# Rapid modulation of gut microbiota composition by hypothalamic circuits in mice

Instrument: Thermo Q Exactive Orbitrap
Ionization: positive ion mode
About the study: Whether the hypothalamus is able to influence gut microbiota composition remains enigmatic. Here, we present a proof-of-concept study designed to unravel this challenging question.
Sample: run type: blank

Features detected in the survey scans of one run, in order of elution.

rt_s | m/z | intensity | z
574 | 144.9353 | 2.1e4 | -
577 | 62.0603 | 2.6e5 | -
577 | 83.0399 | 2.1e5 | -
577 | 134.0811 | 1.6e5 | -
577 | 105.9533 | 1.3e5 | -
577 | 156.0767 | 1.2e5 | -
577 | 142.0499 | 1.0e5 | -
577 | 127.0502 | 1.0e5 | -
577 | 240.9435 | 9.3e4 | -
577 | 199.9171 | 6.6e4 | -
577 | 162.1124 | 6.3e4 | -
577 | 161.0920 | 6.1e4 | -
577 | 159.0765 | 5.9e4 | -
577 | 201.9757 | 5.0e4 | -
577 | 143.0928 | 4.1e4 | -
577 | 189.1233 | 4.0e4 | -
577 | 196.1081 | 3.3e4 | -
577 | 167.0927 | 3.0e4 | -
577 | 131.0926 | 3.0e4 | -
577 | 173.1033 | 2.9e4 | -
577 | 144.1746 | 2.8e4 | -
577 | 156.0655 | 2.5e4 | -
577 | 139.0979 | 2.5e4 | -
577 | 201.9142 | 2.3e4 | -
577 | 118.0611 | 2.2e4 | -
581 | 66.0340 | 2.5e5 | -
581 | 83.0569 | 2.3e5 | -
581 | 124.0393 | 4.7e4 | -
581 | 481.8166 | 4.6e4 | -
581 | 119.0896 | 4.1e4 | -
581 | 135.0665 | 3.3e4 | -
581 | 167.0815 | 3.2e4 | -
581 | 68.0451 | 2.9e4 | -
581 | 317.9234 | 2.9e4 | -
581 | 371.2270 | 2.7e4 | -
581 | 190.9792 | 2.5e4 | -
581 | 243.0020 | 2.3e4 | -
581 | 173.9565 | 2.1e4 | -
584 | 114.0662 | 2.5e5 | -
584 | 347.8952 | 3.3e4 | -
590 | 157.0972 | 2.2e5 | -
594 | 164.1281 | 1.4e5 | -
594 | 121.0396 | 9.6e4 | -
594 | 97.0396 | 8.5e4 | -
594 | 495.8331 | 8.3e4 | -
594 | 208.1179 | 6.9e4 | -
594 | 523.8543 | 6.7e4 | -
594 | 141.1185 | 4.4e4 | -
594 | 160.0715 | 3.5e4 | -
594 | 222.1122 | 3.1e4 | -
594 | 275.9732 | 2.4e4 | -
597 | 155.1290 | 4.6e4 | -
597 | 182.0811 | 4.1e4 | -
597 | 132.0849 | 3.6e4 | -
597 | 169.0607 | 3.4e4 | -
597 | 225.9909 | 3.3e4 | -
597 | 209.1384 | 2.6e4 | -
597 | 301.9041 | 2.3e4 | -
597 | 300.8969 | 2.2e4 | -
597 | 174.0818 | 2.1e4 | -
597 | 174.9568 | 1.8e4 | -
603 | 132.0655 | 5.6e4 | -
603 | 144.1382 | 3.8e4 | -
603 | 165.1385 | 2.9e4 | -
603 | 184.0028 | 2.7e4 | -
607 | 136.0618 | 2.8e5 | -
607 | 234.0769 | 2.6e5 | -
607 | 173.0784 | 2.2e5 | -
607 | 83.0805 | 1.8e5 | -
607 | 120.0808 | 1.4e5 | -
607 | 341.9235 | 1.1e5 | -
607 | 132.0768 | 8.7e4 | -
607 | 137.1074 | 8.0e4 | -
607 | 82.0526 | 7.3e4 | -
607 | 307.0406 | 6.5e4 | -
607 | 141.1192 | 5.6e4 | -
607 | 188.9576 | 5.4e4 | -
607 | 226.9748 | 5.1e4 | -
607 | 343.0173 | 5.1e4 | -
607 | 141.1077 | 5.1e4 | -
607 | 87.0666 | 4.7e4 | -
607 | 142.1226 | 4.4e4 | -
607 | 328.8918 | 4.0e4 | -
607 | 250.0508 | 3.8e4 | -
607 | 84.0443 | 3.8e4 | -
607 | 153.0658 | 3.7e4 | -
607 | 313.9282 | 3.6e4 | -
607 | 201.0732 | 3.5e4 | -
607 | 226.0743 | 3.3e4 | -
607 | 242.9406 | 2.8e4 | -
607 | 182.0092 | 2.7e4 | -
607 | 83.0721 | 2.7e4 | -
607 | 318.9072 | 2.6e4 | -
607 | 199.9881 | 2.2e4 | -
607 | 346.9021 | 2.2e4 | -
607 | 310.9445 | 2.2e4 | -
607 | 141.1210 | 1.8e4 | -
610 | 150.1124 | 1.6e5 | -
610 | 126.0774 | 9.5e4 | -
610 | 215.1253 | 2.2e4 | -
613 | 127.0614 | 2.4e4 | -
613 | 158.0811 | 2.4e4 | -
613 | 141.1583 | 1.9e4 | -
613 | 77.0790 | 1.9e4 | -
613 | 94.0652 | 1.6e4 | -
616 | 123.0916 | 2.2e5 | -
616 | 98.0600 | 1.6e5 | -
616 | 105.0659 | 1.5e5 | -
616 | 142.1107 | 1.4e5 | -
616 | 126.1277 | 6.7e4 | -
616 | 81.0259 | 4.5e4 | -
616 | 114.1026 | 3.8e4 | -
616 | 153.0771 | 1.6e4 | -
619 | 142.9386 | 1.3e5 | -
619 | 183.9651 | 9.4e4 | -
619 | 277.9098 | 5.0e4 | -
619 | 234.9468 | 4.8e4 | -
619 | 146.9862 | 2.2e4 | -
619 | 141.0692 | 1.5e4 | -
623 | 83.0405 | 1.7e5 | -
623 | 92.0368 | 6.0e4 | -
623 | 184.0732 | 2.5e4 | -
623 | 75.0917 | 1.5e4 | -
626 | 66.0340 | 2.8e5 | 1
626 | 127.1229 | 2.1e5 | -
626 | 96.9218 | 1.1e5 | -
626 | 106.0526 | 1.0e5 | -
626 | 158.9124 | 9.5e4 | -
626 | 225.9198 | 6.5e4 | -
626 | 180.8943 | 5.9e4 | -
626 | 107.0604 | 5.4e4 | -
626 | 293.8835 | 4.4e4 | -
626 | 89.1073 | 2.8e4 | -
626 | 150.9404 | 2.7e4 | -
626 | 243.8898 | 2.4e4 | -
626 | 164.9672 | 2.2e4 | -
626 | 118.1225 | 1.9e4 | -
629 | 60.0447 | 1.8e5 | -
629 | 106.9505 | 7.1e4 | -
629 | 174.9379 | 5.3e4 | -
632 | 91.0947 | 2.2e4 | -
632 | 230.2112 | 1.5e4 | -
636 | 69.0448 | 2.5e5 | -
636 | 81.0642 | 6.4e4 | -
636 | 157.1335 | 3.5e4 | -
636 | 115.1229 | 3.4e4 | -
636 | 105.0459 | 3.2e4 | -
636 | 185.1284 | 2.9e4 | -
636 | 139.0978 | 1.9e4 | -
636 | 342.9306 | 1.6e4 | -
639 | 83.0806 | 1.7e5 | -
639 | 74.0713 | 9.5e4 | -
639 | 81.0415 | 7.8e4 | -
639 | 144.9766 | 4.7e4 | -
639 | 95.0856 | 2.7e4 | -
639 | 114.1277 | 2.4e4 | -
639 | 261.9075 | 2.3e4 | -
639 | 337.9053 | 2.2e4 | -
642 | 157.1083 | 2.0e5 | 1
642 | 164.9204 | 6.1e4 | -
642 | 226.9360 | 3.5e4 | -
642 | 267.9623 | 3.4e4 | -
642 | 74.1135 | 2.1e4 | -
642 | 91.0416 | 2.1e4 | -
642 | 355.8756 | 1.9e4 | -
642 | 167.0815 | 1.7e4 | -
642 | 283.8893 | 1.7e4 | -
645 | 368.8840 | 3.3e4 | -
645 | 140.0930 | 2.6e4 | -
645 | 149.0822 | 2.4e4 | -
645 | 91.0290 | 2.3e4 | -
645 | 207.9506 | 2.2e4 | -
645 | 299.9122 | 2.2e4 | -
645 | 146.1651 | 2.1e4 | -
645 | 184.0028 | 2.1e4 | -
645 | 152.1069 | 1.9e4 | -
645 | 201.9142 | 1.5e4 | -
645 | 163.0976 | 1.2e4 | -
648 | 74.0941 | 4.5e4 | -
648 | 114.0743 | 2.2e4 | -
648 | 203.9335 | 1.9e4 | -
652 | 208.9183 | 5.8e4 | -
652 | 181.8992 | 4.0e4 | -
652 | 249.9149 | 2.6e4 | -
652 | 160.1331 | 2.3e4 | -
652 | 248.9567 | 2.2e4 | -
652 | 154.1226 | 1.6e4 | -
655 | 125.9389 | 1.7e4 | -
658 | 80.0326 | 3.8e4 | -
658 | 293.8956 | 2.5e4 | -
661 | 83.0815 | 7.9e4 | -
661 | 74.0942 | 3.5e4 | -
665 | 209.9459 | 2.9e5 | -
665 | 121.9744 | 9.2e4 | -
665 | 81.0250 | 6.6e4 | -
665 | 95.0635 | 5.9e4 | -
665 | 318.8607 | 3.8e4 | -
665 | 133.9823 | 3.2e4 | -
665 | 121.0589 | 2.4e4 | -
665 | 362.8868 | 2.3e4 | -
665 | 146.9868 | 2.2e4 | -
665 | 185.0920 | 2.1e4 | -
665 | 278.9027 | 1.8e4 | -
665 | 82.0653 | 1.4e4 | -
668 | 134.0633 | 9.9e4 | -
668 | 96.0574 | 7.2e4 | -
668 | 82.0526 | 6.4e4 | -
668 | 174.9380 | 5.4e4 | -
668 | 64.0026 | 3.2e4 | -
668 | 105.0134 | 2.7e4 | -
668 | 249.8978 | 2.5e4 | -
668 | 91.0584 | 2.5e4 | -
668 | 222.1122 | 1.7e4 | -
668 | 196.0167 | 1.4e4 | -
668 | 97.0671 | 1.3e4 | -
671 | 127.0613 | 1.4e4 | -
674 | 60.0447 | 1.9e5 | -
674 | 64.0142 | 5.8e4 | -
674 | 100.0722 | 2.1e4 | -
674 | 225.0150 | 1.8e4 | -
674 | 171.0764 | 1.6e4 | -
674 | 169.1334 | 1.4e4 | -
674 | 157.1699 | 1.4e4 | -
678 | 364.9004 | 1.9e4 | -
678 | 112.1120 | 1.7e4 | -
681 | 118.9716 | 2.1e4 | -
681 | 132.0556 | 2.0e4 | -
684 | 236.9067 | 7.0e4 | -
684 | 148.0604 | 3.9e4 | -
684 | 137.1074 | 1.6e4 | -
684 | 124.0393 | 1.6e4 | -
687 | 69.0449 | 2.8e5 | -
687 | 81.0259 | 4.2e4 | -
687 | 454.8354 | 2.7e4 | -
687 | 386.8482 | 2.5e4 | -
687 | 286.9235 | 2.4e4 | -
687 | 403.8382 | 1.4e4 | -
690 | 60.0811 | 2.5e5 | -
690 | 82.0526 | 7.3e4 | -
690 | 95.0635 | 5.9e4 | -
690 | 65.0130 | 5.5e4 | -
690 | 294.8652 | 3.3e4 | -
690 | 105.0710 | 2.6e4 | -
690 | 250.9223 | 2.0e4 | -
690 | 122.0577 | 1.8e4 | -
694 | 60.0447 | 2.0e5 | -
694 | 81.0427 | 1.4e5 | -
694 | 64.0136 | 5.2e4 | -
694 | 123.9715 | 3.8e4 | -
694 | 64.0296 | 3.2e4 | -
694 | 156.9484 | 3.0e4 | -
694 | 105.0374 | 2.9e4 | -
694 | 305.1567 | 2.4e4 | -
694 | 155.1291 | 2.0e4 | -
697 | 83.0396 | 1.5e5 | -
697 | 114.1026 | 1.7e4 | -
697 | 67.0373 | 1.7e4 | -
700 | 199.9907 | 5.3e4 | -
700 | 174.9926 | 3.0e4 | -
700 | 218.9362 | 2.7e4 | -
700 | 82.0264 | 2.2e4 | -
700 | 393.2087 | 2.1e4 | -
703 | 268.9617 | 2.9e4 | -
703 | 140.1182 | 2.1e4 | -
703 | 160.1332 | 1.7e4 | -
703 | 285.9519 | 1.4e4 | -
706 | 105.0387 | 6.3e4 | -
706 | 226.0742 | 4.1e4 | -
706 | 64.0021 | 3.1e4 | -
706 | 179.0926 | 1.6e4 | -
710 | 60.0811 | 2.8e5 | -
710 | 106.0394 | 8.8e4 | -
710 | 286.9069 | 2.9e4 | -
710 | 65.0262 | 2.7e4 | -
710 | 104.0369 | 2.7e4 | -
710 | 303.8970 | 2.1e4 | -
710 | 94.0652 | 1.7e4 | -
710 | 123.0998 | 1.7e4 | -
710 | 183.9820 | 1.6e4 | -
710 | 354.9107 | 1.6e4 | -
713 | 132.0032 | 2.6e5 | -
713 | 304.8940 | 1.8e5 | -
713 | 362.9260 | 1.7e5 | -
713 | 216.9226 | 1.6e5 | -
713 | 430.9136 | 1.0e5 | -
713 | 233.9127 | 5.7e4 | -
713 | 447.9035 | 3.7e4 | -
713 | 128.9534 | 2.4e4 | -
713 | 230.2113 | 2.4e4 | -
713 | 420.8844 | 2.0e4 | -
713 | 369.8875 | 1.7e4 | -
713 | 327.9028 | 1.6e4 | -
716 | 440.8687 | 3.8e4 | -
716 | 150.9323 | 3.0e4 | -
716 | 235.9097 | 2.8e4 | -
716 | 100.0723 | 2.6e4 | -
716 | 95.0647 | 2.5e4 | -
716 | 422.8982 | 1.4e4 | -
719 | 311.9288 | 1.3e5 | -
719 | 148.9353 | 8.2e4 | -
719 | 372.8815 | 7.9e4 | -
719 | 379.9161 | 7.3e4 | -
719 | 321.8841 | 4.6e4 | -
719 | 498.9008 | 4.1e4 | -
719 | 95.0354 | 2.5e4 | -
719 | 270.9773 | 2.5e4 | -
719 | 144.1747 | 2.5e4 | -
719 | 153.0654 | 2.4e4 | -
719 | 308.9541 | 2.2e4 | -
719 | 457.8585 | 2.2e4 | -
719 | 378.9000 | 2.0e4 | -
719 | 306.8942 | 1.9e4 | -
719 | 232.8964 | 1.8e4 | -
719 | 175.1078 | 1.6e4 | -
719 | 104.9924 | 1.5e4 | -
722 | 242.9252 | 7.9e4 | -
722 | 515.8912 | 1.8e4 | -
722 | 126.0775 | 1.3e4 | -
726 | 60.0811 | 2.6e5 | -
726 | 65.0193 | 2.6e5 | -
726 | 60.0447 | 2.3e5 | -
726 | 260.9316 | 7.8e4 | -
726 | 218.9196 | 6.1e4 | -
726 | 284.9098 | 4.8e4 | -
726 | 172.9797 | 4.2e4 | -
726 | 301.8999 | 3.1e4 | -
726 | 352.8973 | 2.9e4 | -
726 | 310.9126 | 2.7e4 | -
726 | 108.0574 | 1.9e4 | -
726 | 115.0947 | 1.8e4 | -
729 | 82.0526 | 6.4e4 | -
729 | 240.9669 | 3.8e4 | -
729 | 259.9153 | 2.8e4 | -
729 | 508.8564 | 2.3e4 | -
729 | 349.1828 | 2.2e4 | -
735 | 200.9747 | 2.7e4 | -
735 | 136.0758 | 1.9e4 | -
738 | 83.0807 | 1.7e5 | -
738 | 130.1087 | 7.6e4 | -
738 | 95.0635 | 6.4e4 | -
738 | 105.0466 | 5.5e4 | -
738 | 389.8716 | 3.4e4 | -
738 | 64.0299 | 2.6e4 | -
738 | 127.1230 | 2.3e4 | -
742 | 60.0447 | 2.2e5 | -
742 | 82.0526 | 6.9e4 | -
742 | 191.9281 | 2.9e4 | -
742 | 84.0443 | 2.7e4 | -
742 | 95.0851 | 2.5e4 | -
742 | 169.9772 | 2.3e4 | -
742 | 128.9531 | 2.1e4 | -
742 | 120.0654 | 1.6e4 | -
742 | 85.0842 | 1.5e4 | -
742 | 133.9824 | 1.5e4 | -
742 | 100.0505 | 1.4e4 | -
745 | 139.0979 | 1.8e4 | -
745 | 167.0815 | 1.7e4 | -
745 | 196.1080 | 1.6e4 | -
748 | 83.0552 | 7.7e4 | -
748 | 151.0353 | 1.2e4 | -
751 | 81.0644 | 5.7e4 | -
751 | 74.0986 | 3.7e4 | -
751 | 67.0373 | 1.8e4 | -
751 | 241.9258 | 1.5e4 | -
754 | 60.0811 | 2.7e5 | -
754 | 134.0633 | 1.4e5 | -
754 | 140.0931 | 2.5e4 | -
758 | 83.0395 | 1.1e5 | -
758 | 355.8756 | 2.0e4 | -
758 | 74.0794 | 1.9e4 | -
758 | 208.9490 | 1.4e4 | -
758 | 155.1290 | 1.3e4 | -
761 | 83.0680 | 2.8e4 | -
764 | 83.0807 | 1.5e5 | -
764 | 217.9647 | 1.7e4 | -
764 | 88.0506 | 1.5e4 | -
764 | 181.9924 | 1.2e4 | -
767 | 60.0447 | 2.6e5 | -
767 | 113.1073 | 6.2e4 | -
767 | 81.0253 | 5.6e4 | -
767 | 225.0149 | 2.4e4 | -
767 | 95.0649 | 2.3e4 | -
767 | 155.0927 | 2.0e4 | -
767 | 207.9507 | 2.0e4 | -
767 | 225.8809 | 2.0e4 | -
767 | 85.0842 | 1.8e4 | -
774 | 103.0866 | 2.0e5 | -
774 | 119.0815 | 1.8e5 | -
774 | 75.1004 | 1.8e5 | -
774 | 106.0862 | 1.7e5 | -
774 | 130.0975 | 1.5e5 | -
774 | 171.1127 | 1.4e5 | -
774 | 133.0971 | 1.3e5 | -
774 | 150.1124 | 1.1e5 | -
774 | 136.0968 | 1.1e5 | -
774 | 134.1175 | 9.9e4 | -
774 | 159.1127 | 9.4e4 | -
774 | 146.0924 | 7.9e4 | -
774 | 131.1178 | 7.3e4 | -
774 | 156.1131 | 7.2e4 | -
